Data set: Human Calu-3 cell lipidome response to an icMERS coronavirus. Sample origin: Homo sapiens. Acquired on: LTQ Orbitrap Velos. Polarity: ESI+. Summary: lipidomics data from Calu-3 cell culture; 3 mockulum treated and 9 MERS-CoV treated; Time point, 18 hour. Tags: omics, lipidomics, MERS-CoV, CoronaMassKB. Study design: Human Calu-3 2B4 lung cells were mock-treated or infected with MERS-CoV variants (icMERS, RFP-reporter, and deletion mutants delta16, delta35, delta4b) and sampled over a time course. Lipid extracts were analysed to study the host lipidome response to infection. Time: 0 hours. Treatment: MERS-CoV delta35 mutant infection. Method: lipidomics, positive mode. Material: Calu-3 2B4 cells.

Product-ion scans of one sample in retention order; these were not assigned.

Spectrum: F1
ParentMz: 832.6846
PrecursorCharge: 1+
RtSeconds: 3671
Mz: [184.0728, 185.0764, 691.5577, 649.5096, 164.0079, 124.9997, 97.1005, 387.2866]
ab: [100, 7, 5, 3, 3, 2, 2, 2]

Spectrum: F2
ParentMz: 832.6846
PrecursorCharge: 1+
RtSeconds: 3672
Mz: [691.7037, 773.6226, 446.4081, 789.7430, 183.9810, 633.6717, 647.6983, 814.7714, 418.3532, 447.4886, 774.6348, 448.4072, 823.4041, 803.0798, 444.4435, 387.4304, 745.5258, 803.7455, 415.3422, 386.3942, 815.7976, 630.7831, 772.7648, 605.6951, 824.3419, 813.9434, 788.9834, 649.5145]
ab: [100, 22, 18, 15, 15, 13, 12, 11, 11, 10, 7, 6, 6, 6, 5, 4, 4, 4, 4, 3, 3, 3, 3, 3, 3, 2, 2, 2]

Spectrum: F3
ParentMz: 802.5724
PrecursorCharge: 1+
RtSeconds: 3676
Mz: [759.6241, 184.0322, 661.6795, 679.6667, 442.3762, 481.3049, 185.0070, 760.3493, 463.3073]
ab: [100, 26, 16, 8, 8, 4, 3, 3, 2]

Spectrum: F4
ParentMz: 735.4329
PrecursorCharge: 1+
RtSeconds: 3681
Mz: [379.3803, 361.4111, 718.4980, 322.0197, 184.0043, 594.6741, 717.8074, 593.6362, 611.6506, 637.6592, 589.6545, 592.6705, 615.6375, 716.6557, 495.3679, 185.0315]
ab: [100, 37, 30, 26, 24, 11, 10, 9, 7, 7, 6, 4, 3, 3, 3, 2]

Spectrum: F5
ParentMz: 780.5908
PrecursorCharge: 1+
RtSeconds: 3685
Mz: [420.4329, 361.4027, 762.6849, 392.4327, 639.6567, 421.2686, 389.4454, 736.6528]
ab: [100, 35, 18, 6, 6, 5, 3, 2]

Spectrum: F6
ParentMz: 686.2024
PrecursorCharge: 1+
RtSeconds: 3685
Mz: [343.0148, 341.0170, 357.0668, 221.0840, 342.0175, 355.0691, 361.0252, 359.0276, 431.0854, 149.0445, 356.0696, 225.0426, 360.0280, 281.0504, 429.0875, 147.0653, 223.0792, 402.9813, 430.0881, 207.0319, 222.0843, 285.0090, 283.0477, 266.9982, 239.0944, 400.9834, 476.9999, 299.0612]
ab: [100, 97, 62, 61, 55, 53, 51, 47, 46, 38, 31, 29, 26, 23, 23, 22, 20, 19, 19, 18, 17, 15, 13, 13, 12, 11, 10, 10]

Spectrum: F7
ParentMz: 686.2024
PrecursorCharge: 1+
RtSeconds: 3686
Mz: [431.0940, 429.1529, 430.1526, 357.0927, 355.0903, 343.0317, 341.0550, 356.0917, 342.0086, 447.1356, 221.0336]
ab: [100, 47, 39, 15, 12, 10, 10, 7, 6, 3, 2]

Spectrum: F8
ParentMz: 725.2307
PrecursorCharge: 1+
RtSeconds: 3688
Mz: [364.2440, 681.4877, 666.5349, 365.2810, 707.5816, 682.5107, 361.2473, 627.6089, 600.5644, 706.6495, 601.5545, 362.2442, 386.2872, 665.5810, 579.7371, 578.6554, 626.6472, 708.4525, 667.6805, 605.7092, 441.3095, 689.8573, 163.9854, 459.3344, 664.7698, 604.6478, 584.6653, 542.5262]
ab: [100, 67, 62, 46, 42, 36, 33, 32, 25, 19, 19, 18, 10, 7, 7, 6, 6, 6, 5, 4, 4, 4, 4, 4, 4, 3, 3, 3]

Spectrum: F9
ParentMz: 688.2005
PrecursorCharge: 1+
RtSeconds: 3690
Mz: [343.0150, 357.0670, 361.0255, 344.0151, 221.0842, 345.0125, 342.0178, 341.0171, 223.0803, 431.0857, 149.0447, 433.0839, 358.0673, 359.0613, 363.0235, 362.0255, 356.0699, 222.0847, 355.0692, 432.0863, 225.0430, 360.0286, 283.0480, 147.0654, 402.9819, 227.0392, 207.0319, 151.0413]
ab: [100, 55, 47, 41, 38, 37, 35, 34, 33, 30, 27, 24, 23, 23, 21, 19, 19, 18, 17, 17, 17, 16, 16, 14, 14, 14, 12, 12]

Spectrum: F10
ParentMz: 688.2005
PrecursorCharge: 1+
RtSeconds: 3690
Mz: [431.2149, 432.1487, 433.1152, 430.2365, 357.1454, 429.1863, 343.0923, 358.1315, 356.1581, 359.1320, 342.1087, 355.1562, 344.0898, 341.1041, 345.0773, 447.1823, 221.0918, 669.9617, 361.0760, 223.0880, 448.1628]
ab: [100, 76, 64, 39, 21, 20, 16, 11, 10, 9, 7, 7, 7, 6, 6, 3, 3, 2, 2, 2, 2]

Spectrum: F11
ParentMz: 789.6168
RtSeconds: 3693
Mz: [183.9947, 184.9759, 771.7541, 604.7005, 322.3776, 691.6439, 186.0301]
ab: [100, 13, 5, 5, 4, 3, 2]

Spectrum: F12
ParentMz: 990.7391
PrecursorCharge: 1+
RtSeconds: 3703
Mz: [972.8623, 810.5706, 648.8221, 930.6778, 796.7668, 666.7631, 973.9139, 954.4824, 606.0613, 630.5757, 840.5091, 903.1054, 407.2352, 932.6812, 916.8962, 770.8015, 866.8295, 828.7170, 310.1523, 444.4241, 889.0552, 946.8666, 890.5726, 867.5827, 831.7103, 808.5588, 792.9673, 955.4647]
ab: [100, 34, 27, 19, 14, 14, 12, 10, 9, 9, 8, 8, 7, 7, 7, 6, 6, 6, 6, 6, 6, 6, 6, 6, 6, 5, 5, 5]

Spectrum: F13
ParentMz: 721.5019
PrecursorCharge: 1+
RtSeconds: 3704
Mz: [183.9781, 580.6586, 703.7344, 185.0308, 702.9920, 661.6979, 597.6530, 606.7239, 704.6726, 579.7470, 371.0867]
ab: [100, 23, 15, 8, 6, 4, 4, 3, 3, 3, 2]

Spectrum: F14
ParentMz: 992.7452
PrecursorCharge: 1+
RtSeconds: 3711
Mz: [975.7445, 974.6763, 932.7383, 810.8794, 645.5850, 796.7123, 933.6704, 905.5790, 956.8696, 369.4009, 825.0012, 898.7861, 918.7198, 948.9528, 939.8344, 600.5737, 782.5274, 907.7793, 827.7237, 934.8996, 822.4318, 627.7416, 832.7162, 921.7438, 894.9139, 650.8044, 930.9603, 383.3165]
ab: [100, 75, 49, 38, 31, 27, 26, 18, 17, 15, 15, 14, 14, 13, 13, 13, 12, 12, 11, 11, 11, 11, 10, 10, 9, 9, 8, 8]

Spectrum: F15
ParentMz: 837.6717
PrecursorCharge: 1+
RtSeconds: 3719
Mz: [778.7001, 778.0677, 654.7028, 779.4045]
ab: [100, 9, 5, 3]

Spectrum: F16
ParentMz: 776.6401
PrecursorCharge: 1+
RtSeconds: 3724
Mz: [184.0108, 652.6971, 184.9700, 185.9825, 733.6013, 635.7122]
ab: [100, 38, 24, 7, 4, 3]

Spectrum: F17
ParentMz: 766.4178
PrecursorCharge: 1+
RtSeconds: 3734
Mz: [723.5995, 707.5974, 625.6121, 668.5593, 184.0187, 643.7429, 748.7617, 428.4333, 603.6689, 406.3703, 641.7490, 706.8021, 749.6675, 414.4340]
ab: [100, 39, 18, 16, 6, 5, 5, 4, 3, 3, 3, 2, 2, 2]

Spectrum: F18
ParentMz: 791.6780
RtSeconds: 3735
Mz: [184.0018, 184.9744, 185.9967, 606.6663, 773.8456, 666.7764, 772.8140, 732.6455]
ab: [100, 17, 4, 3, 3, 2, 2, 2]

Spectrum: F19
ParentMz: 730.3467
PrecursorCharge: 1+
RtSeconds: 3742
Mz: [730.3484, 339.2883, 367.3192, 392.2908, 184.0726, 294.3149, 121.1006, 95.0855, 623.4395, 687.7631, 601.6490, 403.6898, 158.0874, 690.8793, 666.3853, 690.3638]
ab: [100, 94, 16, 9, 9, 5, 4, 4, 4, 4, 3, 3, 3, 3, 3, 2]

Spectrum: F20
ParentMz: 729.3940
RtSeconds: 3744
Mz: [711.6858, 712.5602, 390.2675, 393.3689, 391.2944, 343.1310, 339.3915, 685.5238, 208.2397, 669.5870, 341.9834, 333.3658, 340.9517, 670.5488, 439.9451, 365.2521, 371.4231, 540.8176, 606.7078, 538.5681, 644.5974, 364.2738, 667.8219, 566.9269, 583.7623, 317.2951, 709.9456, 507.5281]
ab: [100, 89, 21, 19, 17, 16, 14, 11, 9, 9, 7, 7, 7, 7, 6, 6, 6, 6, 6, 5, 5, 5, 5, 5, 5, 4, 4, 4]

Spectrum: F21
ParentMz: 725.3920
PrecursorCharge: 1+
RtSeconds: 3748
Mz: [351.3957, 708.3834, 340.0138, 333.3442, 707.4008, 350.2778]
ab: [100, 37, 25, 25, 6, 4]

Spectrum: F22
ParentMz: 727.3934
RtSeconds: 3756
Mz: [351.3362, 710.5402, 353.3488, 709.8913, 352.3565, 668.5316, 342.0522, 339.9457, 333.3789, 334.3809, 341.0848, 708.6270, 365.3160, 453.4111, 335.3557, 669.5667, 667.6840, 683.6136, 454.3837, 684.4926, 628.4125, 629.6865, 207.1282, 390.4349, 564.6387, 602.4244, 391.3608, 363.7002]
ab: [100, 65, 61, 52, 49, 38, 28, 25, 20, 14, 14, 11, 10, 10, 9, 9, 8, 8, 6, 5, 4, 3, 3, 3, 3, 3, 3, 3]

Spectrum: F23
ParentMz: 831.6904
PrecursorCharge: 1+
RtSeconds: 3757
Mz: [183.9665, 788.6393, 813.6936, 669.7042, 690.6548, 787.6263, 708.6391, 668.7563, 184.8342, 772.6345, 646.6000, 414.2763]
ab: [100, 41, 37, 16, 8, 4, 4, 3, 2, 2, 2, 2]

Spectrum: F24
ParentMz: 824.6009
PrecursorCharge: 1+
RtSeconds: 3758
Mz: [683.6439, 765.6534, 764.6951, 183.9963, 684.3791]
ab: [100, 28, 20, 13, 3]

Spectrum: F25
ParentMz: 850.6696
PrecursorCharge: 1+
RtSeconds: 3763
Mz: [850.6714, 184.0730, 667.6179, 185.0766, 124.9996]
ab: [100, 57, 2, 2, 2]

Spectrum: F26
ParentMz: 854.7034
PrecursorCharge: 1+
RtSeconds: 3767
Mz: [671.6118, 795.6033, 184.0728, 670.6075, 794.6010, 146.9816, 185.0763, 811.5575, 737.5433, 207.9978]
ab: [100, 71, 34, 14, 5, 4, 3, 3, 2, 2]

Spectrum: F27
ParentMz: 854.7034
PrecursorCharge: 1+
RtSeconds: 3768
Mz: [795.6876, 794.7366, 796.6863, 655.6505, 836.7687, 811.6538, 671.7597, 713.7943]
ab: [100, 9, 6, 6, 5, 4, 2, 2]

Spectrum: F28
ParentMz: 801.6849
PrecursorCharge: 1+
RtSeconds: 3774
Mz: [184.0114, 784.7924, 184.9790, 661.6854, 759.6921, 783.8478, 603.6752]
ab: [100, 14, 13, 9, 6, 3, 2]

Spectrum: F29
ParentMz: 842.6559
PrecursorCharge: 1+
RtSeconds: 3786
Mz: [184.0005, 657.6693, 783.6648, 824.8737, 680.7681, 782.6906, 784.7162, 799.6496, 824.0922]
ab: [100, 10, 8, 6, 5, 5, 4, 3, 2]

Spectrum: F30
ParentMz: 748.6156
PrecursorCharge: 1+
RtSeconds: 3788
Mz: [183.9668, 364.2552, 607.6592, 385.2657, 730.6459, 184.9232]
ab: [100, 10, 8, 5, 5, 3]

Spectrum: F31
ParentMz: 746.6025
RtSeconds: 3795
Mz: [183.9799, 605.5673, 728.7134, 703.5003]
ab: [100, 68, 5, 5]

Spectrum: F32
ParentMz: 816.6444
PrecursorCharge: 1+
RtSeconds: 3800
Mz: [184.0047, 184.9776, 632.6558, 799.8120, 759.7099, 758.7529, 719.5823, 800.7278, 757.7376, 377.4445, 676.7505]
ab: [100, 14, 9, 9, 9, 8, 3, 3, 3, 2, 2]

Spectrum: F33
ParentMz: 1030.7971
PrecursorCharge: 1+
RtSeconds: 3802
Mz: [868.7103, 869.7181, 867.7185, 325.2979, 603.5299, 250.9939, 777.6186, 987.3229, 122.9016, 100.9662]
ab: [100, 15, 12, 11, 10, 10, 10, 10, 8, 8]

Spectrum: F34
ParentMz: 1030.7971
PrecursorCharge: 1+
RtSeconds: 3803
Mz: [1013.0208, 723.6993, 426.2164, 970.9196, 428.4264, 1013.9409, 848.7883, 868.8101, 971.8792, 725.6589, 987.4676, 972.8901, 463.3865, 953.9113, 942.6633, 945.8397, 867.7056, 948.5693, 448.3697, 928.3885, 969.4976, 944.2062, 994.9225, 930.8594, 866.6252, 662.6144, 839.6387, 870.8179]
ab: [100, 79, 53, 44, 39, 35, 35, 35, 30, 27, 23, 22, 22, 19, 18, 17, 17, 16, 15, 15, 15, 15, 14, 13, 13, 13, 12, 12]

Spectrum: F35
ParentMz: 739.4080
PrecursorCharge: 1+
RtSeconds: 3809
Mz: [365.3626, 347.3122, 619.6310, 339.9353, 721.8416, 722.4590, 641.6027, 640.6428, 618.6026, 614.6630, 720.6926, 592.6807, 679.5795, 593.6728, 441.2919, 615.7079]
ab: [100, 29, 25, 24, 24, 23, 18, 11, 11, 6, 5, 4, 3, 2, 2, 2]

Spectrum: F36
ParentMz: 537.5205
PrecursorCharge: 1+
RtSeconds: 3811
Mz: [281.1867, 297.2361, 225.1504, 263.2157, 155.0324, 141.0720, 519.5509, 239.1689, 169.1547, 127.1060, 98.9888, 520.2603, 113.0163, 183.2064, 257.1884, 123.0351, 137.0494, 504.1583, 151.1347, 282.2002, 309.2769, 299.3116, 165.0780, 518.6545, 477.2979, 179.1244, 125.0394, 313.2997]
ab: [100, 39, 38, 31, 23, 23, 20, 16, 16, 14, 12, 12, 11, 10, 9, 7, 6, 5, 5, 4, 4, 4, 4, 4, 4, 3, 3, 3]

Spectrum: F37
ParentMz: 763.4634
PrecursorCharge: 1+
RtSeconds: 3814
Mz: [407.3900, 389.4001, 321.9738, 183.9747, 746.4764, 622.6295, 506.1085, 282.9897, 745.7562, 508.1199, 507.1283, 621.6440, 665.6280, 432.1013, 284.0048, 282.0162, 281.0296, 505.1562, 431.0536, 578.5640, 433.1524, 643.7004, 184.9869, 620.6355, 285.0071, 434.0954, 744.6109, 639.6123]
ab: [100, 45, 23, 22, 18, 11, 11, 10, 9, 8, 8, 8, 7, 6, 5, 5, 5, 4, 4, 4, 4, 4, 3, 3, 3, 3, 3, 2]

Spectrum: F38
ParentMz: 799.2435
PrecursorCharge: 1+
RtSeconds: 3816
Mz: [739.5895, 183.9328, 657.6010, 781.6722, 780.7059, 740.6898, 755.5461, 738.6295, 658.7175, 756.5616, 591.6187, 674.6826, 615.6875, 613.5349, 782.6755, 592.7055, 618.7341, 265.3309, 763.6641, 617.7001, 710.8734, 737.7358, 614.5602, 711.6723, 675.7292, 616.6878, 605.5482, 725.6094]
ab: [100, 88, 29, 22, 20, 19, 18, 11, 8, 8, 7, 7, 6, 6, 5, 5, 5, 5, 4, 4, 4, 3, 3, 3, 3, 3, 3, 3]

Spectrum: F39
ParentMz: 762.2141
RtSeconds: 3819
Mz: [184.0728, 185.0765, 283.0475, 281.0504, 343.0148, 417.0336, 282.0509, 221.0841, 357.0668, 149.0446, 301.0585, 419.0316, 299.0608, 431.0847, 223.0801, 147.0654, 342.0170, 361.0251, 418.0333, 344.0151, 416.0374, 341.0167, 284.0482, 300.0617, 358.0664, 432.0878, 356.0692, 355.0697]
ab: [100, 13, 10, 8, 8, 7, 6, 6, 6, 5, 5, 4, 4, 4, 3, 3, 3, 3, 3, 3, 3, 3, 3, 3, 2, 2, 2, 2]

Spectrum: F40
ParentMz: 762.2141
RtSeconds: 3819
Mz: [620.7144, 184.0183, 283.0556, 505.1882, 507.1655, 281.0735, 506.1857, 431.1497, 282.0438, 433.1279, 432.1465, 284.0395, 504.1871, 285.0493, 621.6764, 185.0233, 343.0579, 430.1735, 301.0868, 357.1358, 429.1410, 619.7280, 299.0046, 503.1487, 341.0131, 744.9043, 359.1040, 417.1631]
ab: [100, 59, 52, 48, 46, 34, 33, 30, 28, 17, 16, 16, 13, 11, 11, 10, 10, 10, 8, 8, 7, 7, 6, 6, 5, 5, 5, 4]

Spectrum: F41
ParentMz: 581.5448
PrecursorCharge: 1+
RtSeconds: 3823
Mz: [563.6572, 313.3054, 239.1930, 562.8547, 240.2193, 268.2806, 267.2432, 339.3327, 137.0854, 123.0373, 269.2916, 249.2328, 151.1327, 221.2004, 297.3237, 222.2790]
ab: [100, 51, 20, 15, 14, 14, 14, 9, 4, 3, 3, 3, 2, 2, 2, 2]

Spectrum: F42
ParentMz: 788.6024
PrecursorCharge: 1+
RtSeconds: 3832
Mz: [184.0114, 647.6931, 603.5930, 646.7106, 770.7740, 690.6477, 184.9283, 769.7875]
ab: [100, 28, 15, 10, 4, 3, 3, 3]

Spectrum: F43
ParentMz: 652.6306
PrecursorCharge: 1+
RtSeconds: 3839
Mz: [634.7272, 635.5492, 594.5164, 592.5405, 633.8438, 616.7211, 384.3181, 311.3294, 636.5153, 596.4166, 617.5795, 266.3191, 341.0876, 589.6434]
ab: [100, 30, 5, 5, 4, 4, 3, 3, 3, 2, 2, 2, 2, 2]

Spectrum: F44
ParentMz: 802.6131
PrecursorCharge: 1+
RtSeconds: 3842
Mz: [184.0012, 662.6890, 661.7116, 184.9707]
ab: [100, 58, 13, 6]

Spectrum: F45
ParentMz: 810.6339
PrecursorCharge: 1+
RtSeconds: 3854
Mz: [751.6080, 669.6956, 474.4194, 392.3386, 792.6889, 420.3624, 630.6818, 448.3790, 627.6415, 419.3972, 750.6903, 752.6180, 446.3433, 337.2766, 472.3954, 391.3937, 648.7150, 449.4171, 184.0701, 450.3918, 390.3198, 766.5944, 793.6981, 418.2795, 363.3707, 625.6659, 421.4327, 767.6917]
ab: [100, 85, 69, 30, 24, 24, 18, 17, 14, 13, 12, 11, 10, 10, 9, 9, 8, 6, 4, 4, 4, 4, 4, 4, 4, 3, 2, 2]

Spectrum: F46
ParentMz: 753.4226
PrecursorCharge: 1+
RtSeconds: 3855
Mz: [379.3646, 361.3361, 339.9627, 736.3990, 735.7434, 392.3112, 378.4238, 734.8131, 709.4709]
ab: [100, 36, 23, 23, 7, 3, 3, 3, 2]

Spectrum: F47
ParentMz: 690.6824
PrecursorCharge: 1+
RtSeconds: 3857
Mz: [565.4120, 579.4147, 690.6724, 672.6030, 496.6028, 632.6018, 673.6259, 453.2784, 183.9834, 439.3127, 549.5867, 630.3854, 655.7516]
ab: [100, 52, 48, 28, 27, 16, 13, 7, 7, 6, 4, 3, 2]

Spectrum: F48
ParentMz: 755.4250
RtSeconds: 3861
Mz: [379.4671, 738.3100, 380.4190, 362.3998, 342.0276, 340.1281, 378.6887, 341.0488, 736.9742, 265.2426, 277.2267, 736.2038, 364.4464]
ab: [100, 58, 56, 23, 20, 18, 7, 7, 6, 4, 3, 3, 2]

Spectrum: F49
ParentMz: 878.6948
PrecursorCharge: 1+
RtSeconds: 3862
Mz: [184.0164, 737.7561, 819.7164, 592.5618, 818.7861, 736.9216, 695.7163, 184.9142]
ab: [100, 67, 9, 5, 4, 4, 3, 2]

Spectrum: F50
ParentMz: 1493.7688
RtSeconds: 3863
Mz: [1476.3475, 1475.3911, 873.6831, 895.6021, 1435.0052, 891.6444, 893.7047, 877.5475, 1458.3561, 734.7142, 847.7435, 921.6315, 869.4214, 863.8416, 901.3845, 1433.7817, 1190.9047, 876.8245, 918.8551, 894.6082, 1390.1476, 816.5903, 827.5878, 1213.9025, 957.9781, 621.6697, 875.6494, 908.5901]
ab: [100, 64, 60, 53, 46, 42, 34, 34, 32, 29, 29, 27, 25, 23, 23, 22, 21, 20, 19, 18, 18, 17, 16, 16, 16, 14, 14, 14]

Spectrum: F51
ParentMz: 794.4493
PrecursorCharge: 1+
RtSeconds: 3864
Mz: [184.0728, 146.9815, 735.5283, 164.0081, 751.5604, 120.9659, 611.5396, 589.5562, 124.9994, 653.5920, 631.5999, 307.2990, 185.0770]
ab: [100, 12, 11, 9, 8, 5, 4, 4, 3, 3, 3, 3, 2]
